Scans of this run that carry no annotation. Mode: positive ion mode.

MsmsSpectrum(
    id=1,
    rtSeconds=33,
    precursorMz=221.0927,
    mz=[83.058, 94.065, 95.063, 107.048, 114.069, 120.081, 130.065, 131.069, 132.045, 132.065, 157.076, 158.061, 159.066, 175.086, 176.091, 198.085, 203.074, 221.094],
    RelativeIntensity=[6, 9, 6, 19, 9, 46, 47, 14, 30, 8, 31, 38, 9, 100, 7, 7, 8, 70]
)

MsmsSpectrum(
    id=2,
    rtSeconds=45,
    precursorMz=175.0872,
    mz=[79.058, 87.025, 92.899, 116.981, 117.057, 118.065, 119.072, 120.070, 130.066, 131.061, 137.080, 140.048, 148.116, 156.068, 157.076, 158.059, 159.067, 175.089],
    RelativeIntensity=[5, 4, 8, 6, 5, 100, 7, 5, 81, 5, 5, 11, 5, 4, 72, 48, 9, 81]
)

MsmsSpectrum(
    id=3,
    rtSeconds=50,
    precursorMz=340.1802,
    mz=[86.058, 86.097, 110.073, 115.088, 129.101, 147.071, 155.090, 168.082, 171.116, 181.101, 227.113, 231.155, 244.132, 245.138, 266.130, 288.107, 306.130, 323.148],
    RelativeIntensity=[46, 21, 84, 16, 19, 37, 43, 16, 21, 16, 20, 16, 100, 28, 47, 19, 28, 56]
)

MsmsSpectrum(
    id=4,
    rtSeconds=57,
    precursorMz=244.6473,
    mz=[84.082, 86.064, 86.095, 89.109, 116.072, 120.083, 136.050, 141.066, 144.090, 154.075, 158.998, 173.115, 182.998, 193.138, 197.093, 198.098, 240.141, 243.136],
    RelativeIntensity=[11, 5, 6, 7, 6, 22, 9, 15, 13, 19, 7, 9, 6, 19, 100, 17, 6, 15]
)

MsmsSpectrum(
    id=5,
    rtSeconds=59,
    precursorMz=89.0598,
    mz=[87.003, 89.059],
    RelativeIntensity=[13, 100]
)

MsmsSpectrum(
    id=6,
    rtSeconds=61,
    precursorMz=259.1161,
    mz=[88.076, 112.087, 118.072, 120.017, 131.045, 132.097, 144.080, 153.103, 158.067, 171.115, 176.082, 191.110, 198.966, 215.080, 217.096, 219.121, 257.105, 259.115],
    RelativeIntensity=[9, 10, 11, 12, 11, 14, 14, 11, 13, 12, 9, 12, 11, 11, 13, 11, 13, 100]
)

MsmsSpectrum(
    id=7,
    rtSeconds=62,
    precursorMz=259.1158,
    mz=[84.082, 110.074, 111.076, 112.088, 129.102, 130.105, 140.986, 143.076, 151.014, 155.078, 159.091, 164.110, 171.115, 194.080, 198.134, 206.127, 215.099, 259.116],
    RelativeIntensity=[9, 14, 10, 12, 16, 10, 12, 10, 11, 10, 11, 11, 12, 10, 14, 12, 10, 100]
)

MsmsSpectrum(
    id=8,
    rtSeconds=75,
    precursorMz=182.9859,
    mz=[86.096, 90.940, 98.973, 99.942, 109.072, 111.957, 113.954, 118.033, 127.063, 130.969, 136.952, 140.981, 141.958, 142.963, 151.045, 159.970, 165.104, 170.988],
    RelativeIntensity=[13, 9, 11, 18, 10, 5, 12, 14, 8, 9, 20, 15, 100, 9, 13, 46, 7, 6]
)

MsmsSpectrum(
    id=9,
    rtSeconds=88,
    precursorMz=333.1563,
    mz=[80.037, 109.083, 122.057, 144.084, 149.061, 167.103, 169.081, 193.045, 218.131, 226.139, 242.155, 273.140, 287.096, 291.140, 304.147, 316.161, 331.119, 333.156],
    RelativeIntensity=[13, 25, 13, 12, 33, 13, 13, 25, 13, 12, 16, 29, 12, 56, 14, 12, 14, 100]
)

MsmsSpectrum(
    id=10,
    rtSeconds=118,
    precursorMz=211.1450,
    mz=[84.952, 86.093, 112.030, 130.060, 138.123, 140.140, 165.067, 170.037, 183.143, 193.098, 201.008, 211.147],
    RelativeIntensity=[7, 14, 10, 8, 4, 9, 7, 7, 5, 7, 5, 100]
)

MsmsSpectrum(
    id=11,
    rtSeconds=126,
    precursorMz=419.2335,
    mz=[120.082, 127.083, 129.104, 146.025, 155.084, 172.075, 187.109, 188.111, 197.107, 198.102, 214.130, 244.129, 245.094, 273.093, 284.174, 310.156, 326.182, 327.175],
    RelativeIntensity=[9, 11, 16, 18, 52, 9, 100, 20, 21, 10, 24, 61, 22, 20, 10, 9, 20, 12]
)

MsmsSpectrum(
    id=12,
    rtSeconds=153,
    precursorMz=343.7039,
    mz=[112.087, 120.082, 127.088, 142.098, 155.082, 156.096, 157.108, 169.109, 183.151, 186.135, 197.104, 214.130, 215.135, 216.136, 217.134, 229.155, 230.158, 311.184],
    RelativeIntensity=[11, 9, 10, 33, 7, 16, 5, 19, 4, 14, 9, 36, 3, 3, 3, 100, 12, 9]
)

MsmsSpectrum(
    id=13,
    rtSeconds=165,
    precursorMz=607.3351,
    mz=[86.096, 120.082, 127.088, 133.060, 136.076, 155.082, 183.150, 185.165, 213.087, 213.160, 217.134, 230.114, 231.117, 240.171, 245.129, 337.223, 365.220, 594.327],
    RelativeIntensity=[9, 5, 3, 3, 18, 11, 8, 9, 8, 10, 12, 100, 9, 3, 7, 8, 9, 6]
)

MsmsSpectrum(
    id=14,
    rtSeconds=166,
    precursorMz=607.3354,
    mz=[86.097, 120.081, 127.087, 136.076, 155.082, 183.150, 185.166, 213.088, 213.160, 217.133, 230.114, 231.117, 245.127, 337.226, 365.218, 376.225, 473.274, 594.326],
    RelativeIntensity=[7, 4, 3, 18, 9, 8, 8, 7, 10, 11, 100, 11, 5, 9, 12, 5, 3, 7]
)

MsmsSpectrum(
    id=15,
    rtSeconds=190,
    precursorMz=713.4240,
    mz=[84.082, 86.096, 120.081, 129.104, 136.075, 167.083, 195.113, 217.134, 230.117, 245.127, 279.166, 360.193, 376.226, 377.221, 473.276, 474.280, 572.346, 573.346],
    RelativeIntensity=[4, 5, 11, 3, 5, 3, 6, 18, 4, 7, 11, 6, 8, 5, 100, 15, 11, 6]
)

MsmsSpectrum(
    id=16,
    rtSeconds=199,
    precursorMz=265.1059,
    mz=[123.096, 133.065, 135.042, 136.102, 150.130, 154.999, 173.045, 174.885, 183.118, 186.954, 203.021, 215.975, 239.039, 265.108],
    RelativeIntensity=[7, 10, 4, 8, 5, 8, 11, 12, 6, 8, 9, 9, 6, 100]
)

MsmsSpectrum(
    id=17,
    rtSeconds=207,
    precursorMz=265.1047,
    mz=[92.984, 98.976, 113.053, 136.935, 146.900, 175.030, 179.004, 189.160, 193.079, 194.917, 202.964, 214.961, 219.087, 225.130, 240.070, 242.958, 263.151, 265.105],
    RelativeIntensity=[4, 7, 5, 6, 5, 4, 4, 5, 5, 5, 6, 5, 4, 4, 7, 6, 7, 100]
)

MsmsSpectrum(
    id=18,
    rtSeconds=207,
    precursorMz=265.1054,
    mz=[121.104, 134.986, 156.089, 188.102, 203.183, 209.013, 263.182, 265.106],
    RelativeIntensity=[11, 8, 11, 8, 8, 6, 9, 100]
)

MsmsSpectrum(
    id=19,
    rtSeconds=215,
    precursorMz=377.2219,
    mz=[154.077, 154.955, 181.080, 198.074, 224.983, 230.153, 235.089, 251.083, 269.113, 290.053, 304.048, 309.121, 316.121, 318.125, 341.209, 365.182, 371.170, 377.227],
    RelativeIntensity=[7, 8, 10, 7, 7, 9, 9, 7, 8, 7, 8, 8, 14, 10, 11, 11, 11, 100]
)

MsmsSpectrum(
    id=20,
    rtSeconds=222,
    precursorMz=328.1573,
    mz=[127.057, 127.144, 132.010, 133.017, 138.026, 152.071, 168.102, 183.047, 208.079, 209.051, 226.052, 226.087, 227.092, 246.144, 261.069, 272.095, 273.100, 275.280],
    RelativeIntensity=[9, 12, 100, 17, 27, 14, 18, 12, 32, 9, 10, 21, 11, 9, 10, 68, 9, 11]
)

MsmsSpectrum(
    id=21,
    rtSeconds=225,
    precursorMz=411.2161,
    mz=[81.069, 98.988, 111.057, 123.112, 145.036, 145.119, 154.909, 155.011, 180.108, 257.212, 258.217, 265.232, 271.227, 272.231, 280.257, 337.165, 355.274, 363.140],
    RelativeIntensity=[19, 14, 22, 15, 13, 14, 12, 55, 13, 46, 53, 12, 100, 19, 13, 17, 12, 12]
)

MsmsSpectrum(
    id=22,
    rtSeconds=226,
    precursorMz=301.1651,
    mz=[113.061, 126.096, 127.110, 130.072, 145.026, 145.968, 158.932, 167.058, 204.108, 214.831, 238.978, 253.037, 256.176, 259.007, 268.209, 269.128, 276.042, 299.219],
    RelativeIntensity=[100, 11, 8, 10, 9, 7, 14, 7, 6, 6, 7, 8, 11, 15, 8, 8, 8, 8]
)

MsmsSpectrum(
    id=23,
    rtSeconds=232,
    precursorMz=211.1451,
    mz=[84.962, 90.905, 98.975, 136.995, 138.129, 140.106, 168.140, 182.075, 183.150, 195.137, 204.911, 211.146],
    RelativeIntensity=[8, 6, 10, 9, 8, 6, 16, 10, 14, 8, 5, 100]
)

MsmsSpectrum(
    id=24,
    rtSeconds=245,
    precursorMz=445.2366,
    mz=[136.931, 154.944, 192.955, 210.967, 228.992, 234.905, 252.916, 285.242, 286.249, 290.936, 308.945, 387.185, 403.151, 405.203, 406.201, 421.174, 423.710, 439.180],
    RelativeIntensity=[44, 15, 7, 11, 8, 6, 6, 18, 6, 10, 14, 7, 7, 100, 6, 12, 6, 6]
)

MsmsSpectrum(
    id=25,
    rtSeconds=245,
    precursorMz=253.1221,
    mz=[109.103, 118.920, 136.906, 136.932, 153.089, 154.943, 158.906, 168.080, 172.947, 180.953, 190.962, 192.961, 195.968, 207.046, 210.969, 214.990, 228.127, 247.045],
    RelativeIntensity=[7, 49, 10, 87, 9, 100, 6, 10, 13, 7, 8, 12, 9, 6, 32, 11, 7, 11]
)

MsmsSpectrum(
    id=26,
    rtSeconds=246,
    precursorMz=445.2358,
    mz=[115.062, 118.918, 120.969, 136.931, 154.944, 228.981, 234.896, 252.924, 285.245, 290.918, 308.949, 325.284, 387.189, 395.239, 405.202, 406.205, 421.171, 439.184],
    RelativeIntensity=[8, 9, 14, 27, 24, 8, 7, 9, 25, 7, 13, 6, 15, 6, 100, 6, 12, 7]
)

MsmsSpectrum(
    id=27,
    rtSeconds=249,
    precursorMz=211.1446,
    mz=[84.959, 86.097, 113.063, 114.091, 125.988, 127.042, 143.071, 152.022, 153.063, 154.076, 165.094, 179.967, 184.161, 195.090, 211.146],
    RelativeIntensity=[13, 21, 11, 16, 6, 8, 6, 5, 8, 8, 12, 8, 8, 8, 100]
)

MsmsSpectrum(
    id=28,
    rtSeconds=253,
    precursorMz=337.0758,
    mz=[90.962, 113.029, 156.079, 187.949, 199.039, 220.030, 237.030, 245.079, 273.005, 295.090, 302.901, 313.110, 314.112, 315.116, 322.309, 323.092, 331.118, 337.077],
    RelativeIntensity=[9, 9, 9, 10, 8, 12, 9, 10, 13, 8, 9, 8, 9, 7, 9, 9, 22, 100]
)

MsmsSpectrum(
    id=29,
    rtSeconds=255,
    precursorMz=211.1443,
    mz=[84.957, 86.096, 98.063, 102.909, 114.085, 116.985, 125.985, 138.119, 170.970, 176.000, 181.141, 183.017, 183.136, 187.982, 211.147],
    RelativeIntensity=[4, 15, 9, 5, 3, 7, 3, 6, 4, 4, 3, 6, 4, 5, 100]
)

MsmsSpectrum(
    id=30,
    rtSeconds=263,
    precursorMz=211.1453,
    mz=[86.096, 98.060, 113.965, 114.089, 119.017, 125.986, 126.075, 131.934, 139.115, 143.082, 154.066, 181.050, 183.155, 192.097, 194.912, 211.146],
    RelativeIntensity=[7, 6, 6, 6, 8, 5, 7, 8, 6, 8, 5, 5, 6, 9, 4, 100]
)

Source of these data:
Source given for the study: Homo sapiens
Mass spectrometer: maXis
Setting: anaerobic
Extract: SPE, 100% methanol elution
Material: culture supernatant
Strain: Fusobacterium periodonticum 1 A 54/D10
Method: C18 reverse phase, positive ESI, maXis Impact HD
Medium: reinforced clostridial medium
Project: HMP cultures full set
